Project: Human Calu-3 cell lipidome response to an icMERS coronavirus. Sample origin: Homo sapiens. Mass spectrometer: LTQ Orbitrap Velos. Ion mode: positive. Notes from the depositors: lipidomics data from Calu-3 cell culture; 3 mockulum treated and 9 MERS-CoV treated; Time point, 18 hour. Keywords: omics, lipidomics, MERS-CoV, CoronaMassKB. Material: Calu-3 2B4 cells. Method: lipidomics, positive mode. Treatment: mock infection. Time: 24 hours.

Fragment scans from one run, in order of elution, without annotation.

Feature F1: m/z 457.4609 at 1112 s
228.209 0.52; 229.193 1.00; 230.197 0.56; 439.322 0.04

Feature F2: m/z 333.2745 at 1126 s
109.079 0.07; 123.116 0.08; 137.084 0.08; 149.083 0.10;
151.118 0.17; 165.025 0.05; 181.130 0.03; 191.143 0.42;
193.190 0.26; 203.118 0.04; 207.124 0.37; 209.143 0.09;
211.180 0.17; 217.174 0.04; 219.137 0.04; 221.164 0.05;
229.104 0.03; 231.134 0.08; 233.122 0.06; 240.272 0.08;
247.142 0.03; 255.293 0.56; 257.226 0.18; 259.251 0.06;
270.278 0.03; 273.217 0.91; 275.214 0.04; 277.226 0.12;
287.351 0.08; 291.101 0.06; 292.147 0.05; 297.258 0.04;
301.230 0.05; 305.267 0.08; 315.319 1.00; 316.162 0.08

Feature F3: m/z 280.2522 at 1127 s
163.153 0.02; 164.193 0.02; 165.095 0.03; 170.173 0.02;
178.139 0.03; 179.176 0.04; 183.157 0.02; 210.190 0.02;
224.192 0.02; 243.174 0.04; 244.191 0.04; 245.184 0.38;
262.243 0.15; 263.190 1.00

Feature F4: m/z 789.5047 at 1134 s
104.106 0.12; 105.121 0.06; 117.018 0.06; 120.021 0.06;
140.832 0.06; 184.073 1.00; 193.054 0.06; 243.846 0.06;
355.381 0.06; 370.044 0.07; 419.101 0.06; 502.448 0.06;
506.221 0.08; 562.249 0.10; 573.116 0.06; 604.537 0.76;
624.887 0.06; 654.472 0.08; 691.463 0.22

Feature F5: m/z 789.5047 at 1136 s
184.021 0.03; 505.385 0.04; 513.335 0.02; 528.420 0.03;
561.849 0.02; 562.519 0.06; 590.768 0.05; 603.625 0.11;
604.618 1.00; 649.352 0.02; 686.148 0.02; 687.281 0.02;
691.554 0.13; 704.327 0.03; 705.250 0.02; 713.513 0.02;
729.428 0.04; 730.344 0.02; 771.618 0.11

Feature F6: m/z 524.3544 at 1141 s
184.073 1.00; 185.076 0.16; 186.077 0.12

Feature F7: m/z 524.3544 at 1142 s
184.016 1.00; 185.020 0.26; 186.035 0.16; 339.309 0.04;
506.412 0.65; 507.458 0.05

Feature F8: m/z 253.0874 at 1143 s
58.998 0.08; 81.116 0.04; 95.098 0.06; 97.087 0.03;
109.096 0.05; 111.077 0.04; 123.102 0.06; 124.146 0.02;
127.054 0.02; 134.884 0.03; 137.073 0.07; 138.042 0.04;
139.158 0.03; 151.093 0.10; 152.154 0.04; 153.140 0.03;
155.075 0.03; 165.170 0.04; 169.025 0.05; 175.010 0.04;
176.870 0.03; 178.070 0.07; 179.219 0.03; 189.189 0.03;
192.953 0.28; 194.186 0.03; 195.033 0.17; 196.177 0.09;
207.124 0.10; 210.098 0.03; 211.033 0.24; 217.159 0.23;
218.182 0.36; 225.221 0.03; 235.140 1.00; 236.179 0.70

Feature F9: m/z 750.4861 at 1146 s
101.059 0.08; 111.043 0.29; 112.047 0.08; 129.054 0.43;
130.057 0.14; 133.084 0.04; 139.922 0.04; 147.065 0.19;
164.139 0.04; 183.101 0.60; 184.104 0.36; 185.106 0.10;
201.111 1.00; 202.115 0.47; 203.116 0.21; 255.158 0.45;
255.761 0.04; 256.162 0.37; 257.163 0.17; 269.806 0.04;
273.169 0.54; 274.172 0.46; 275.174 0.20; 313.236 0.81;
314.239 0.80; 315.242 0.54; 401.215 0.11; 402.220 0.15;
403.222 0.15; 420.884 0.04; 463.529 0.04; 474.278 0.05;
475.267 0.06; 514.343 0.08; 515.346 0.17; 537.580 0.04

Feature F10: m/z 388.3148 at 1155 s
147.049 0.03; 162.996 0.03; 165.030 0.05; 166.089 0.02;
234.170 0.04; 235.186 0.09; 236.034 0.04; 237.185 0.06;
242.079 0.04; 265.080 0.07; 269.320 0.09; 271.122 0.05;
273.176 0.03; 275.128 0.04; 276.095 0.03; 287.133 0.03;
300.366 0.03; 303.134 0.07; 306.154 0.03; 312.273 0.03;
325.373 0.07; 328.236 0.18; 330.408 0.06; 331.268 0.08;
332.224 0.16; 343.222 0.03; 347.254 0.03; 352.366 0.05;
353.279 0.09; 360.359 0.03; 361.226 0.03; 370.251 0.33;
371.221 1.00; 372.411 0.03; 374.334 0.03; 388.315 0.25

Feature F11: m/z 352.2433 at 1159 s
97.119 0.03; 149.016 0.03; 163.997 0.04; 165.211 0.05;
178.071 0.02; 193.095 0.08; 194.227 0.05; 204.175 0.02;
207.197 0.02; 208.147 0.02; 209.063 0.02; 210.095 0.03;
230.121 0.03; 231.222 0.03; 265.078 0.02; 292.238 0.13;
293.151 0.07; 294.020 0.04; 295.188 0.03; 296.230 0.03;
298.291 0.03; 306.267 0.04; 310.256 0.07; 317.358 0.14;
324.344 0.02; 334.331 0.82; 335.318 1.00

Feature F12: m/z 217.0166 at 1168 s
95.039 0.04; 99.102 0.02; 107.013 0.03; 109.105 0.04;
111.134 0.04; 115.081 0.05; 119.006 0.08; 121.086 0.04;
128.963 0.03; 135.067 0.14; 137.158 0.03; 143.161 0.04;
147.134 0.18; 154.962 0.27; 157.039 1.00; 158.017 0.09;
161.121 0.20; 170.017 0.02; 173.023 0.61; 174.118 0.02;
175.151 0.14; 175.954 0.26; 189.166 0.10; 199.076 0.61

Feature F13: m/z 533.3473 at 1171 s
141.111 0.06; 155.048 0.06; 196.965 0.06; 253.182 0.06;
269.139 0.08; 283.145 0.06; 339.156 0.11; 373.285 0.07;
392.334 0.20; 403.331 0.11; 413.150 0.17; 415.268 0.06;
419.370 0.12; 427.433 0.07; 433.371 0.08; 445.378 0.08;
448.290 0.11; 451.121 0.20; 454.391 0.11; 457.433 0.07;
459.412 0.08; 469.501 0.07; 473.451 0.26; 474.563 0.16;
475.456 0.19; 477.262 0.16; 487.169 0.10; 488.347 0.12;
489.239 0.10; 490.299 0.06; 491.335 0.07; 497.245 0.07;
514.570 0.25; 515.410 1.00; 516.410 0.17; 524.918 0.40

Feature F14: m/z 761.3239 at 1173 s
165.957 0.05; 183.949 1.00; 185.030 0.07; 281.002 0.04;
309.335 0.09; 312.388 0.03; 315.314 0.04; 344.266 0.03;
445.038 0.07; 505.511 0.04; 519.317 0.11; 520.531 0.05;
533.295 0.05; 547.413 0.04; 557.449 0.03; 567.297 0.04;
576.683 0.05; 589.408 0.04; 602.912 0.03; 631.301 0.03;
648.957 0.04; 658.441 0.04; 676.265 0.07; 678.489 0.03;
701.245 0.14; 703.453 0.08; 704.432 0.07; 705.394 0.10;
709.968 0.06; 718.926 0.03; 720.729 0.03; 737.255 0.03;
742.784 0.09; 743.821 0.25; 744.600 0.11; 752.598 0.06

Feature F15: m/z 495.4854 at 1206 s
95.085 0.04; 132.103 0.03; 155.928 0.03; 183.061 0.04;
211.089 0.03; 219.210 0.15; 237.221 0.09; 240.941 0.08;
241.944 0.32; 242.247 1.00; 242.944 0.07; 254.247 0.27;
256.959 0.03; 267.162 0.20; 285.173 0.07; 323.307 0.07;
362.108 0.04; 368.724 0.03; 383.141 0.06; 394.931 0.03;
421.321 0.04; 421.500 0.03; 435.342 0.04; 439.201 0.13

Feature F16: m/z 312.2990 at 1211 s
95.000 0.02; 123.061 0.02; 134.987 0.15; 135.965 0.11;
138.077 0.03; 152.187 0.03; 162.094 0.02; 172.069 0.03;
183.216 0.03; 185.948 0.04; 200.037 0.03; 239.294 0.05;
252.175 0.05; 256.109 0.03; 257.199 0.03; 267.320 0.07;
268.314 0.03; 276.283 0.07; 277.275 0.02; 284.301 1.00;
285.255 0.03; 294.257 0.34; 295.257 0.10

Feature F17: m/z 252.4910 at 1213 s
59.052 0.04; 66.936 0.02; 84.944 0.02; 95.109 0.02;
99.022 0.04; 123.122 0.04; 128.130 0.02; 135.138 0.03;
137.128 0.03; 138.168 0.05; 139.169 0.04; 142.044 0.02;
151.096 0.05; 155.175 0.03; 156.193 0.04; 165.164 0.03;
168.214 0.02; 169.105 0.03; 175.148 0.03; 178.105 0.03;
179.205 0.02; 181.198 0.03; 183.229 0.09; 192.185 0.04;
193.148 0.12; 195.092 0.22; 210.226 0.05; 211.104 0.25;
216.239 0.03; 217.228 0.29; 218.075 0.03; 223.253 0.02;
234.229 0.22; 235.181 1.00; 236.261 0.09

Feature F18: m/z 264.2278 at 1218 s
97.133 0.13; 109.134 0.08; 122.041 0.03; 123.118 0.16;
124.053 0.03; 127.071 0.03; 135.024 0.46; 136.076 0.10;
136.954 0.03; 149.100 0.17; 150.134 0.09; 151.068 0.16;
161.137 0.09; 162.036 0.06; 163.195 0.21; 164.187 0.08;
165.043 0.06; 175.112 0.30; 176.171 0.11; 177.123 0.07;
180.185 0.07; 181.162 0.04; 189.186 0.20; 190.223 0.08;
202.191 0.03; 205.176 0.06; 206.136 0.07; 207.172 0.07;
208.227 0.12; 221.269 0.04; 222.155 0.11; 242.814 0.03;
245.224 0.86; 246.229 1.00; 247.240 0.13; 255.911 0.04

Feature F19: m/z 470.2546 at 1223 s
216.928 1.00; 221.182 0.03; 228.189 0.05; 229.146 0.08;
233.274 0.04; 242.233 0.07; 243.150 0.10; 270.215 0.04;
276.233 0.06; 277.121 0.05; 303.166 0.17; 323.295 0.04;
351.258 0.03; 353.257 0.04; 356.357 0.04; 366.319 0.03;
382.765 0.03; 384.000 0.04; 385.171 0.09; 389.261 0.11;
394.280 0.03; 398.011 0.04; 405.087 0.05; 409.267 0.04;
410.207 0.08; 411.186 0.05; 412.313 0.07; 413.397 0.03;
424.352 0.03; 427.280 0.03; 428.294 0.03; 438.355 0.03;
451.342 0.06; 452.268 0.23; 453.247 0.24; 461.813 0.05

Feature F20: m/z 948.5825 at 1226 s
255.136 0.03; 273.161 0.09; 313.244 0.20; 401.265 0.06;
473.314 0.20; 513.383 0.33; 601.388 0.07; 673.448 0.20;
713.504 0.28; 801.486 0.07; 841.670 0.02; 913.596 1.00;
931.067 0.03; 931.689 0.06

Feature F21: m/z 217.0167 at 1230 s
97.035 0.02; 105.053 0.03; 105.985 0.03; 111.071 0.07;
114.038 0.03; 115.024 0.13; 128.102 0.02; 128.972 0.07;
133.141 0.04; 135.024 0.02; 147.020 0.12; 148.967 0.03;
155.023 0.79; 156.086 0.05; 157.154 1.00; 158.019 0.12;
159.171 0.09; 160.018 0.02; 161.098 0.04; 171.165 0.05;
173.028 0.50; 175.065 0.26; 175.940 0.28; 189.074 0.08;
199.065 0.93; 200.102 0.05

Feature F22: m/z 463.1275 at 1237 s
193.043 0.11; 196.975 0.04; 239.077 0.07; 255.143 0.17;
269.186 0.04; 291.290 0.04; 293.276 0.05; 297.149 0.06;
305.279 0.06; 306.269 0.04; 307.194 0.04; 308.160 0.05;
313.337 0.03; 323.182 0.04; 333.308 0.06; 347.161 0.04;
348.213 0.05; 360.740 0.04; 363.346 0.06; 371.180 0.04;
375.413 0.12; 378.018 0.06; 381.182 0.04; 393.413 0.05;
401.454 0.05; 403.212 0.33; 404.150 0.03; 405.424 0.19;
407.201 0.09; 417.414 0.05; 419.286 0.23; 420.354 0.22;
425.042 0.03; 427.469 0.10; 445.438 1.00; 446.330 0.25

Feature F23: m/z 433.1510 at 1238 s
158.997 0.03; 215.089 0.12; 222.997 0.08; 244.946 0.09;
271.157 0.12; 279.073 0.31; 321.006 0.28; 335.166 0.87;
377.094 1.00; 415.352 0.02; 416.356 0.03

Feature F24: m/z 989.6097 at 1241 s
273.257 0.13; 366.875 0.09; 378.081 0.09; 402.832 0.32;
433.483 0.12; 541.329 0.22; 547.591 0.23; 595.055 0.13;
599.370 0.16; 647.188 0.11; 662.272 0.13; 664.426 0.17;
673.640 0.29; 687.324 0.10; 689.862 0.13; 761.544 0.09;
769.626 0.15; 828.282 0.11; 839.777 0.21; 842.013 0.28;
862.765 0.14; 871.516 0.20; 889.552 0.12; 899.610 0.11;
902.669 0.10; 904.745 1.00; 913.480 0.43; 915.449 0.10;
929.630 0.13; 931.477 0.23; 945.924 0.52; 947.357 0.09;
958.245 0.25; 971.770 0.17; 972.569 0.10; 974.860 0.22

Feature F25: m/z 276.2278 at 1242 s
89.040 0.06; 106.986 0.15; 121.034 0.04; 125.013 0.04;
131.993 0.03; 135.033 0.02; 139.931 0.04; 149.033 0.08;
150.114 0.02; 161.144 0.03; 177.051 0.07; 178.037 0.02;
187.079 0.04; 189.181 0.07; 191.203 0.11; 192.109 0.32;
199.004 0.06; 220.218 0.06; 231.154 0.08; 232.106 0.06;
241.076 0.14; 257.302 0.04; 258.084 0.46; 259.185 1.00

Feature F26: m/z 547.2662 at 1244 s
177.117 0.03; 220.900 0.07; 271.266 0.03; 293.201 0.08;
302.150 0.03; 365.055 0.04; 383.385 0.04; 399.385 0.06;
400.485 0.04; 403.243 0.04; 424.748 0.03; 433.300 0.04;
437.335 0.03; 447.422 0.05; 459.386 0.12; 462.194 0.05;
473.383 0.07; 475.359 0.05; 486.708 0.09; 487.395 0.14;
488.829 0.06; 489.484 0.22; 490.432 0.17; 491.309 1.00;
494.388 0.04; 502.201 0.08; 503.143 0.05; 505.460 0.03;
511.484 0.04; 512.548 0.04; 515.364 0.04; 517.855 0.04;
519.118 0.03; 529.306 0.84; 530.460 0.55; 538.531 0.06

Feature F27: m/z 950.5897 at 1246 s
273.087 0.06; 274.093 0.03; 313.202 0.08; 314.187 0.06;
315.156 0.02; 401.247 0.02; 402.269 0.03; 473.250 0.07;
474.327 0.10; 475.340 0.06; 513.332 0.08; 514.322 0.13;
515.336 0.11; 602.402 0.04; 603.314 0.04; 673.368 0.03;
674.413 0.08; 675.418 0.13; 713.529 0.03; 714.513 0.09;
715.457 0.16; 802.425 0.02; 803.439 0.05; 914.684 0.06;
915.572 1.00; 932.450 0.02; 933.582 0.06

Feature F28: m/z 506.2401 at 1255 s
164.963 0.03; 253.265 0.05; 264.286 0.08; 265.277 0.08;
281.351 0.02; 312.297 0.02; 348.387 0.04; 363.243 0.02;
365.329 0.46; 377.319 0.02; 390.423 0.03; 391.359 0.03;
392.259 0.05; 418.389 0.05; 421.356 0.07; 428.705 0.03;
432.377 0.03; 433.206 0.07; 442.941 0.02; 446.300 0.45;
447.416 0.17; 448.244 0.07; 449.039 0.02; 450.335 0.07;
451.265 0.02; 467.103 0.02; 470.431 0.04; 471.425 0.02;
487.530 0.13; 488.515 0.41; 489.326 1.00; 490.073 0.06;
497.777 0.07

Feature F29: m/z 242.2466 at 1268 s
57.089 0.02; 81.015 0.02; 85.117 0.07; 87.998 1.00;
100.063 0.08; 102.091 0.81; 109.132 0.10; 113.083 0.13;
116.105 0.50; 124.968 0.05; 129.080 0.03; 130.161 0.28;
139.169 0.09; 144.170 0.04; 149.173 0.11; 154.195 0.03;
169.098 0.03; 177.188 0.05; 181.944 0.03; 186.113 0.17;
191.113 0.03; 200.183 0.05; 205.183 0.08; 209.233 0.03;
225.258 0.24

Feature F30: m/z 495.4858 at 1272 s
184.098 0.06; 195.065 0.03; 217.068 0.02; 219.247 0.03;
237.164 0.04; 242.260 0.35; 251.225 0.02; 254.254 1.00;
255.161 0.02; 289.066 0.09; 301.243 0.03; 323.323 0.04;
363.282 0.05; 395.464 0.02; 405.302 0.03; 407.448 0.02;
410.155 0.02; 419.139 0.03; 421.421 0.02; 423.472 0.02;
435.297 0.07; 436.240 0.04; 437.294 0.08; 439.317 0.15;
440.367 0.05; 449.408 0.02; 451.398 0.03; 455.527 0.03;
459.381 0.03; 460.165 0.02; 477.413 0.41; 478.423 0.59;
479.303 0.05; 487.004 0.03

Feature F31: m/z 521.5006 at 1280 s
184.048 0.04; 242.216 0.16; 245.215 0.06; 263.166 0.13;
280.236 1.00; 461.407 0.04; 463.331 0.02; 464.220 0.02;
485.296 0.03; 486.311 0.05; 503.449 0.12; 504.351 0.13

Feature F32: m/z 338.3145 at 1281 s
83.081 0.07; 135.033 0.06; 138.059 0.06; 149.828 0.06;
162.985 0.06; 170.011 0.09; 177.229 0.08; 186.049 0.07;
188.178 0.06; 195.068 0.10; 200.109 0.10; 211.005 0.06;
212.207 0.11; 226.152 0.23; 234.131 0.06; 239.984 0.37;
241.115 0.07; 242.147 0.09; 250.175 0.09; 251.181 0.09;
254.138 0.18; 256.214 0.08; 264.277 0.05; 268.231 0.15;
278.271 0.18; 278.991 0.12; 280.311 0.10; 281.070 0.05;
282.171 0.25; 292.268 0.07; 296.241 0.44; 303.313 0.22;
304.320 0.05; 310.348 0.19; 320.344 1.00; 321.348 0.70

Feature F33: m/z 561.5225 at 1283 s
245.261 0.05; 246.152 0.08; 247.150 0.05; 263.171 0.10;
264.172 0.16; 265.184 0.08; 280.202 0.55; 281.207 1.00;
282.195 0.61; 461.248 0.02; 543.346 0.03

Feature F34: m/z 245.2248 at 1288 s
81.087 0.06; 91.002 0.02; 93.110 0.04; 95.112 0.09;
105.004 0.05; 107.028 0.07; 109.019 0.13; 118.998 0.19;
121.037 0.34; 123.051 0.18; 133.011 0.47; 135.035 0.34;
137.052 0.13; 147.041 0.67; 149.042 0.53; 151.160 0.07;
161.065 0.98; 163.094 0.64; 165.159 0.04; 175.106 1.00;
177.057 0.13; 189.091 0.69; 203.141 0.38; 217.139 0.31

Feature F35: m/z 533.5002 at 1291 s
219.174 0.03; 237.152 0.02; 245.258 0.08; 254.204 0.87;
259.923 0.03; 263.215 0.15; 280.240 1.00; 321.333 0.03;
401.259 0.02; 413.346 0.03; 429.332 0.03; 431.275 0.03;
445.491 0.05; 446.681 0.02; 447.540 0.02; 448.490 0.04;
449.368 0.03; 456.891 0.02; 471.472 0.02; 473.453 0.13;
474.390 0.05; 475.577 0.05; 478.475 0.03; 487.423 0.03;
488.577 0.04; 498.148 0.07; 515.473 0.25; 516.465 0.19;
517.433 0.03; 522.808 0.06; 523.982 0.02; 524.870 0.06;
525.485 0.06

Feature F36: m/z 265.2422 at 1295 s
81.089 0.09; 82.064 0.04; 95.083 0.09; 96.038 0.07;
109.140 0.11; 110.135 0.08; 121.088 0.05; 122.078 0.05;
123.070 0.09; 124.057 0.09; 134.087 0.03; 135.057 0.06;
136.082 0.08; 137.093 0.08; 138.086 0.06; 148.061 0.04;
149.100 0.08; 150.078 0.11; 151.117 0.07; 152.132 0.08;
162.187 0.05; 163.106 0.07; 164.106 0.12; 165.188 0.07;
166.148 0.08; 167.120 0.03; 176.141 0.06; 177.196 0.04;
178.205 0.04; 180.171 0.03; 190.190 0.06; 206.198 0.04;
208.196 0.03; 245.262 0.08; 246.272 1.00; 247.241 0.51

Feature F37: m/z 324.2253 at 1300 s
86.075 0.05; 95.032 0.02; 109.050 0.06; 123.023 0.14;
135.033 0.10; 137.155 0.05; 138.163 0.03; 142.135 0.02;
165.111 0.05; 166.110 0.03; 170.078 0.04; 180.125 0.07;
184.150 0.05; 191.205 0.05; 193.142 0.03; 203.084 0.03;
204.165 0.03; 205.116 0.04; 212.165 0.09; 226.220 0.03;
237.256 0.06; 240.265 0.07; 263.134 0.05; 264.151 0.06;
265.182 0.15; 266.320 0.14; 267.115 0.05; 268.326 0.22;
279.265 0.10; 288.301 0.11; 289.204 0.10; 292.280 0.03;
305.345 0.18; 306.291 1.00; 307.271 0.33; 309.209 0.03

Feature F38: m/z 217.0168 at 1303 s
57.006 0.09; 105.014 0.06; 117.095 0.02; 119.011 0.41;
130.958 0.03; 133.003 1.00; 144.995 0.02; 147.027 0.83;
155.000 0.07; 157.027 0.10; 159.139 0.02; 161.029 0.41;
173.066 0.07; 175.070 0.23; 175.906 0.02; 189.136 0.06;
199.052 0.08

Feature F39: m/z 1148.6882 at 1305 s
255.153 0.03; 273.086 0.05; 313.281 0.14; 401.188 0.07;
455.334 0.04; 473.338 0.15; 513.321 0.20; 601.350 0.07;
673.390 0.20; 713.501 0.29; 729.430 0.02; 801.479 0.10;
873.555 0.23; 913.557 0.25; 1001.525 0.07; 1041.606 0.04;
1113.658 1.00; 1131.615 0.04

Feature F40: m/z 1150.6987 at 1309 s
255.126 0.03; 273.126 0.04; 313.255 0.05; 314.226 0.04;
315.292 0.02; 401.382 0.04; 456.274 0.02; 473.371 0.05;
474.261 0.07; 475.363 0.04; 513.428 0.09; 514.385 0.10;
515.443 0.06; 601.374 0.03; 602.396 0.03; 603.397 0.05;
673.501 0.07; 674.441 0.10; 675.472 0.08; 713.406 0.05;
714.582 0.14; 715.572 0.12; 801.585 0.03; 802.428 0.04;
803.589 0.06; 874.605 0.05; 875.616 0.14; 913.838 0.04;
914.758 0.10; 915.696 0.21; 1003.648 0.04; 1043.490 0.02;
1115.662 1.00; 1133.555 0.06
